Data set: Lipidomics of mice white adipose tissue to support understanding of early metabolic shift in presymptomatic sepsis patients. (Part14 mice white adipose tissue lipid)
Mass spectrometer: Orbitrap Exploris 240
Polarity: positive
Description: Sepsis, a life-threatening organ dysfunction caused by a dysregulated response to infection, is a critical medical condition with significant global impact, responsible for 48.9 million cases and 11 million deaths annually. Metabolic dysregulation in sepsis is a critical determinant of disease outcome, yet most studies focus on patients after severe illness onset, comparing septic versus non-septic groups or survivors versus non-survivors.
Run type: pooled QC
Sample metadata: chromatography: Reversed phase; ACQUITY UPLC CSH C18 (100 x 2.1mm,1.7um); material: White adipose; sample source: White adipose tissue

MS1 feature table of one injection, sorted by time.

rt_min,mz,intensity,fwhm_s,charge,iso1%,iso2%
0.89,297.082,6.2e6,4,-,-,-
0.89,299.062,4.8e6,5,1,21,13
0.89,506.267,4.3e6,3,1,30,33
0.89,225.043,3.3e6,4,-,-,-
0.89,224.062,2.5e6,4,1,8,6
0.89,225.060,2.0e6,4,-,-,-
0.89,281.051,1.5e6,4,-,-,-
0.89,298.082,1.3e6,4,-,-,-
0.89,478.236,1.1e6,4,1,25,31
0.89,299.078,9.3e5,4,1,14,-
0.89,227.022,8.9e5,4,-,-,-
0.89,315.093,8.5e5,3,-,-,-
0.89,248.059,8.4e5,4,-,-,-
0.89,337.075,7.3e5,5,1,16,-
0.89,450.204,6.6e5,3,1,32,37
0.91,266.150,3.6e6,3,1,14,-
0.91,210.087,3.0e6,3,1,8,-
0.91,433.178,2.8e6,3,1,29,35
0.91,704.516,1.4e6,5,1,40,9
0.92,660.489,1.8e6,5,1,36,8
0.92,416.243,9.0e5,4,1,22,-
0.92,343.154,5.9e5,3,1,25,-
0.93,616.463,1.9e6,5,1,34,8
0.93,388.212,1.5e6,4,1,27,-
0.93,365.136,6.8e5,4,1,21,-
0.94,572.437,2.0e6,5,1,31,7
0.94,447.099,1.3e6,8,1,41,22
0.94,350.173,6.3e5,3,-,-,-
0.95,528.411,2.2e6,5,1,29,-
0.95,518.324,1.5e6,5,1,31,13
0.97,484.384,1.9e6,8,1,28,6
0.97,301.237,1.0e6,3,1,18,-
0.98,440.358,1.9e6,8,1,20,-
0.98,302.305,9.0e5,3,1,18,-
0.98,806.583,7.0e5,5,1,41,13
0.99,762.557,1.1e6,5,1,47,11
0.99,425.775,6.1e5,6,2,66,-
1.00,568.340,3.8e6,5,1,34,-
1.00,396.332,1.5e6,9,-,-,-
1.00,718.531,1.4e6,5,1,40,11
1.00,429.089,1.2e6,9,1,45,26
1.00,372.311,9.5e5,5,1,24,-
1.02,442.295,1.1e6,3,1,31,-
1.03,674.505,1.8e6,5,1,41,9
1.03,850.543,1.3e6,7,1,50,-
1.04,630.479,2.1e6,5,1,37,-
1.05,510.168,1.7e6,10,1,36,23
1.05,526.293,1.6e6,3,1,27,-
1.05,357.050,1.3e6,5,1,29,-
1.05,355.203,8.0e5,3,-,-,-
1.05,398.326,5.8e5,6,-,-,-
1.06,544.340,6.7e6,6,1,31,5
1.06,586.453,2.4e6,5,1,34,-
1.06,355.284,8.1e5,4,-,-,-
1.06,781.982,6.7e5,5,2,79,-
1.06,702.500,5.8e5,3,-,-,-
1.07,436.167,4.5e6,6,1,30,8
1.07,542.426,2.5e6,5,1,26,-
1.07,494.324,1.8e6,7,1,32,-
1.07,478.177,6.7e5,5,-,-,-
1.07,397.097,6.3e5,3,-,-,-
1.08,202.078,7.8e6,5,1,14,-
1.08,282.050,6.8e6,4,-,-,-
1.08,207.032,5.1e6,3,-,-,-
1.08,406.138,3.5e6,4,1,35,21
1.08,250.038,2.6e6,4,-,-,-
1.08,227.040,2.5e6,4,-,-,-
1.08,283.031,2.4e6,4,-,-,-
1.08,229.001,1.9e6,4,-,-,-
1.08,393.105,1.9e6,4,-,-,-
1.08,323.077,1.5e6,3,-,-,-
1.08,301.077,1.3e6,4,-,-,-
1.08,228.021,1.3e6,4,-,-,-
1.08,209.012,1.2e6,3,-,-,-
1.08,375.095,9.1e5,5,-,-,-
1.08,443.031,8.4e5,3,-,-,-
1.08,658.474,8.3e5,3,-,-,-
1.08,267.036,8.2e5,4,-,-,-
1.08,252.017,7.9e5,3,-,-,-
1.08,420.154,7.3e5,5,-,-,-
1.08,209.102,6.9e5,4,-,-,-
1.08,229.019,6.8e5,4,-,-,-
1.08,303.055,5.8e5,3,-,-,-
1.08,554.176,5.6e5,36,-,-,-
1.09,248.059,7.4e6,4,-,-,-
1.09,427.068,6.3e6,6,1,39,26
1.09,226.042,4.1e6,4,-,-,-
1.09,283.047,3.7e6,4,1,14,-
1.09,341.109,3.4e6,4,1,24,-
1.09,322.078,3.0e6,4,-,-,-
1.09,498.400,2.4e6,5,1,22,-
1.09,203.086,1.8e6,5,-,-,-
1.09,249.058,1.3e6,4,-,-,-
1.09,874.092,8.9e5,3,-,-,-
1.09,250.056,8.9e5,3,-,-,-
1.09,284.030,8.1e5,3,-,-,-
1.09,209.030,7.5e5,3,-,-,-
1.09,285.009,6.8e5,3,-,-,-
1.09,546.354,5.9e5,3,-,-,-
1.10,502.293,1.5e6,3,1,31,-
